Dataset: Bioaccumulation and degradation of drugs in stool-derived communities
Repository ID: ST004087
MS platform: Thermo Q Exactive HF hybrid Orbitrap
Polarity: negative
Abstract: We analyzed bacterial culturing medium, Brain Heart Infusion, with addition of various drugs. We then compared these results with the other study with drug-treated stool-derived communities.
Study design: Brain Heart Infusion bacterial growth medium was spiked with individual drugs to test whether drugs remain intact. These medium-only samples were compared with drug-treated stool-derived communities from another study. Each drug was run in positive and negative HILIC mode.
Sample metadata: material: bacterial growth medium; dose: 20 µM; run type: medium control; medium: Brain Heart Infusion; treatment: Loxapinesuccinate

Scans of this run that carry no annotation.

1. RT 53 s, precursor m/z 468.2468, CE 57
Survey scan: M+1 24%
  51.546 88
  131.886 88
  163.183 100
  259.649 88
  271.476 86
  272.048 84
  315.484 98

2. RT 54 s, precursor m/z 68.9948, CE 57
  51.132 3
  62.267 3
  68.995 100

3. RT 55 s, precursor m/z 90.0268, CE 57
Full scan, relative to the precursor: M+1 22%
  58.369 5
  72.017 5
  73.273 4
  78.290 5
  90.027 100

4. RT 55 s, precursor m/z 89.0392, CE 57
  70.063 28
  71.013 100
  87.008 50

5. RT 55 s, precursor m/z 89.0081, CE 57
  68.504 60
  70.873 54
  71.013 100

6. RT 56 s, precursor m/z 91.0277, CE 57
  51.409 7
  80.067 6
  91.028 100

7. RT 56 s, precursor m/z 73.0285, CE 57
  55.899 1
  57.050 1
  58.546 1
  61.211 2
  66.888 2
  73.029 100

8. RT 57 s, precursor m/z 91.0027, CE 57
  64.572 77
  67.628 100
  69.021 87
  74.635 81
  76.753 70
  88.210 83

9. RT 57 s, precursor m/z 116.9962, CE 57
  73.029 100
  99.008 9

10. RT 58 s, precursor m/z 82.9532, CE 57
  61.072 1
  66.958 12
  82.953 100

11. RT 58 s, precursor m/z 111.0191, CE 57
  65.102 16
  111.019 100

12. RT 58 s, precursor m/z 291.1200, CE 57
  73.029 36
  79.956 36
  117.019 100
  186.999 34
  247.109 45

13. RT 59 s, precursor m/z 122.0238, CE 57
  68.767 48
  68.998 39
  73.171 42
  122.023 100

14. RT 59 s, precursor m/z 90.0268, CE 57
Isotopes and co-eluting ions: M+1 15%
  83.107 4
  86.679 4
  90.027 100

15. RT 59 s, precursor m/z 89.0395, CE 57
  55.967 60
  71.013 100
  87.009 69

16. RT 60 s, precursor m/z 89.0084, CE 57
  71.013 100
  81.016 67
  87.009 92

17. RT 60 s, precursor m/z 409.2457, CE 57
  213.124 23
  313.111 20
  392.115 28
  409.244 100

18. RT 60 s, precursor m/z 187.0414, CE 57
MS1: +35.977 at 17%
  71.013 3
  78.999 2
  92.995 2
  114.999 2
  115.020 71
  116.995 3
  187.041 100

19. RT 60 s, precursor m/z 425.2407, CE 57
  69.909 21
  71.926 22
  98.114 24
  104.936 23
  257.870 23
  258.186 23
  298.866 25
  404.984 24
  425.241 100

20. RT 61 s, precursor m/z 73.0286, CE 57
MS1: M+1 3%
  50.715 1
  52.766 2
  57.859 1
  58.944 1
  67.614 1
  70.245 1
  73.029 100

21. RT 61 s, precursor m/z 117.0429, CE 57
  60.493 1
  73.029 100
  83.376 2
  97.172 1
  99.008 11

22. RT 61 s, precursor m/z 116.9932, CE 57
  73.029 100
  99.008 10

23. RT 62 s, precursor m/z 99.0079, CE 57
  55.018 20
  99.008 100

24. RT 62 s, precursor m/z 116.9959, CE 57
  51.420 1
  57.223 1
  73.029 100
  99.008 9

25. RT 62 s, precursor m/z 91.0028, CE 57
  54.630 75
  58.748 77
  72.203 78
  82.200 100

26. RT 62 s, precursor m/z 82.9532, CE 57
  53.048 1
  66.958 12
  82.953 100

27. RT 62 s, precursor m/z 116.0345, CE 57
  72.044 20
  98.024 47
  99.925 100
  116.035 13

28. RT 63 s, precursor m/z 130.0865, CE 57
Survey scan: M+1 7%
  55.820 2
  130.087 100

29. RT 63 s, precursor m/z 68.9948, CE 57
  65.566 5
  68.995 100

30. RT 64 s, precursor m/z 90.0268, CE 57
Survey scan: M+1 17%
  50.896 6
  56.050 6
  56.894 6
  56.933 5
  56.937 6
  59.019 5
  63.965 5
  64.948 6
  65.001 6
  75.894 6
  78.066 5
  84.905 7
  84.975 5
  90.027 100

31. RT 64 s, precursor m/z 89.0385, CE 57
  51.223 71
  55.030 72
  71.013 100

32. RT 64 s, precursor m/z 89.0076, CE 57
  71.013 100
  72.992 17
  87.008 74

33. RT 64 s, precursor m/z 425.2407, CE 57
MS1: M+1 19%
  60.789 17
  93.608 22
  101.631 16
  140.355 20
  163.905 21
  425.243 100

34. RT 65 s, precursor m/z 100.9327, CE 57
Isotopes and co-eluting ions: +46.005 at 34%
  64.650 57
  83.738 54
  100.932 100

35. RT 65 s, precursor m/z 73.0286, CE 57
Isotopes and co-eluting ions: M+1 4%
  72.992 2
  73.029 100

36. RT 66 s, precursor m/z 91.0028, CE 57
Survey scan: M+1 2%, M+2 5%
  50.524 100
  50.947 75
  56.320 95
  65.784 86
  80.204 78
  84.008 100

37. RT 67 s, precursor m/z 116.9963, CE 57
  73.029 100
  84.011 2
  99.008 10

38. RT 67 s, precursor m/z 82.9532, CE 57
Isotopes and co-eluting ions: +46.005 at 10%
  66.958 12
  69.081 1
  79.079 1
  82.953 100

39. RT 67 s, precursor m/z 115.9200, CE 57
  99.925 98
  104.899 7
  115.920 100

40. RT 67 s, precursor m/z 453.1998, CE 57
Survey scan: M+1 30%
  62.041 53
  67.904 52
  117.026 58
  153.927 52
  225.088 69
  227.105 100
  318.290 54

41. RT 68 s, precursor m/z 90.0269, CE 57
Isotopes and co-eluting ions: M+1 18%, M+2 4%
  53.320 17
  70.442 15
  75.843 15
  90.027 100

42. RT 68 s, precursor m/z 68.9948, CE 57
  60.506 6
  68.995 100

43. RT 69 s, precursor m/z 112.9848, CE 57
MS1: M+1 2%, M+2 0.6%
  68.995 100
  112.985 4

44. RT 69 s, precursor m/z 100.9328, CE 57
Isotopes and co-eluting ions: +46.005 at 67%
  93.213 38
  100.933 100

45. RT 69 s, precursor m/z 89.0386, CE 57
  54.057 61
  71.013 74
  87.008 100

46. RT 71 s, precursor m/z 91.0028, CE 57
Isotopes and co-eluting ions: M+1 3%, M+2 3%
  66.301 90
  83.035 100

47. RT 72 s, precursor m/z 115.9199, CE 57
  84.010 7
  90.081 7
  99.925 70
  115.920 100

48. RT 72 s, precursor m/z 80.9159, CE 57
  80.916 100
  80.964 1

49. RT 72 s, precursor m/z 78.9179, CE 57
  63.944 1
  63.962 1
  78.918 100

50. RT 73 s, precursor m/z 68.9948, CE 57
  50.792 4
  68.995 100

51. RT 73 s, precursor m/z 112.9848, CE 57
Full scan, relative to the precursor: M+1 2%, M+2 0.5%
  68.995 100
  112.985 4

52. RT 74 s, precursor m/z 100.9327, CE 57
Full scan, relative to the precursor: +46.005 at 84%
  89.942 47
  100.933 100

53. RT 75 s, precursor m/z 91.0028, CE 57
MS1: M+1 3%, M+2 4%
  55.241 83
  72.214 90
  74.269 84
  76.210 100
  79.045 94
  81.953 87

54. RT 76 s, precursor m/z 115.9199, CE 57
  52.761 6
  62.554 6
  68.767 8
  96.641 6
  99.925 62
  115.920 100

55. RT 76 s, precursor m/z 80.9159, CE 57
  80.916 100

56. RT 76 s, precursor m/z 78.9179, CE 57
  78.918 100

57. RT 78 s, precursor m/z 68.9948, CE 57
  50.850 6
  56.076 4
  56.401 4
  66.836 4
  68.995 100

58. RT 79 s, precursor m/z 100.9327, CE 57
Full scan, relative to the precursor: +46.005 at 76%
  56.985 40
  100.933 100

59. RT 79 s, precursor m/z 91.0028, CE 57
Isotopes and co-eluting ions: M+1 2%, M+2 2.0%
  50.915 100
  51.666 86
  80.531 93

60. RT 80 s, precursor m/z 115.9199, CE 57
  99.035 6
  99.925 71
  115.920 100

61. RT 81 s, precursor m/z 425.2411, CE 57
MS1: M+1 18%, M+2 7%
  50.287 27
  54.389 31
  58.369 27
  72.448 25
  83.171 25
  86.719 26
  106.154 24
  167.825 32
  392.143 30
  425.240 100

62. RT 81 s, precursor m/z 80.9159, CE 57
  80.916 100

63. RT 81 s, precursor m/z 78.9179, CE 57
  78.918 100

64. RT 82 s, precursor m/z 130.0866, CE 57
  88.040 100
  130.087 12

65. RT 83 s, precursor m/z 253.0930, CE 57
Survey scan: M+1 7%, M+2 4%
  78.918 37
  80.916 100
  154.981 37
  172.991 79
  209.217 22
  236.158 29

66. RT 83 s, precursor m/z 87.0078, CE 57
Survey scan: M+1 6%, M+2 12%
  55.398 40
  57.371 44
  59.331 45
  87.008 100

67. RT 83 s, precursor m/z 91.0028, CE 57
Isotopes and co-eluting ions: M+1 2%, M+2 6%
  60.484 88
  69.572 100
  84.290 90

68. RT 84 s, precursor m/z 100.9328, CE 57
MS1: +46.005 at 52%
  51.323 40
  57.380 54
  66.131 43
  100.933 100

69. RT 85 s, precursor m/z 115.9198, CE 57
  56.205 7
  62.796 9
  89.479 7
  99.925 86
  115.920 100

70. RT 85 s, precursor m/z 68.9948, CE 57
  50.067 5
  51.706 6
  54.775 5
  55.601 6
  58.848 6
  68.995 100

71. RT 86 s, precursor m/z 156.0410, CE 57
  96.008 100

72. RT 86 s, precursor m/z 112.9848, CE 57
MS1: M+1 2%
  68.995 100
  112.985 3

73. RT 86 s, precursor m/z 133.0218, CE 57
  71.013 100
  87.008 50
  87.044 8
  89.024 19

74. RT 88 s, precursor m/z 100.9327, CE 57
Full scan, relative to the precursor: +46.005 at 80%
  62.672 38
  85.766 38
  85.825 33
  100.932 100

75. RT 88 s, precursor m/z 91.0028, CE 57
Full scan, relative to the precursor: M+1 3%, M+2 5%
  51.891 100
  63.596 82
  78.193 95

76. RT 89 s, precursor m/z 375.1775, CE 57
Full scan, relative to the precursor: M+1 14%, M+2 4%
  109.076 53
  211.160 63
  241.119 100

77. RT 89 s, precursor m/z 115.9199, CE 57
  57.481 7
  63.252 8
  91.766 7
  95.390 7
  96.141 7
  99.925 72
  115.920 100

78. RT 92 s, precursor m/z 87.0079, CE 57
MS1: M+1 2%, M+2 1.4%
  50.508 11
  82.769 12
  87.008 100

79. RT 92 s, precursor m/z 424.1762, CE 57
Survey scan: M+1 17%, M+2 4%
  134.112 21
  197.129 36
  241.120 100
  350.352 27

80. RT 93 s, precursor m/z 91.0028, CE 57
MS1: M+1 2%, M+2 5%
  65.603 100
  75.320 80

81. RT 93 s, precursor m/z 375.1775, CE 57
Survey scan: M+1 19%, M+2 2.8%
  61.901 48
  106.052 43
  133.050 54
  182.861 46
  197.128 58
  241.119 100

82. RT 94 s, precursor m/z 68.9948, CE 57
  60.371 4
  62.642 5
  68.995 100

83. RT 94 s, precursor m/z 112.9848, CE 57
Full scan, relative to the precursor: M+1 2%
  68.995 100
  104.941 1
  112.985 4

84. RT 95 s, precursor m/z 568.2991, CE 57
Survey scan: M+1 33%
  109.001 61
  114.974 65
  197.958 71
  217.774 64
  261.242 75
  326.170 100

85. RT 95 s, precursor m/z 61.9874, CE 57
  59.925 2
  61.987 100

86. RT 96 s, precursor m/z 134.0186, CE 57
  65.014 9
  92.025 26
  107.013 2
  107.036 100

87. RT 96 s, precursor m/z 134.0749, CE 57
  65.014 8
  68.024 3
  92.025 29
  107.035 100
  134.075 7

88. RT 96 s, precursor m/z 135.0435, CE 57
  66.017 8
  68.024 5
  70.898 5
  73.016 4
  92.025 14
  93.022 6
  93.028 29
  107.036 36
  108.032 17
  108.039 100

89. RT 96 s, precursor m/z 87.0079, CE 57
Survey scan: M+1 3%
  87.008 100

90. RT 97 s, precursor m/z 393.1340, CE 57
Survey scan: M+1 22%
  51.019 28
  76.920 32
  80.964 100
  151.006 45
  237.865 30

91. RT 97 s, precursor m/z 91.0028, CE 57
  52.431 100
  87.897 81
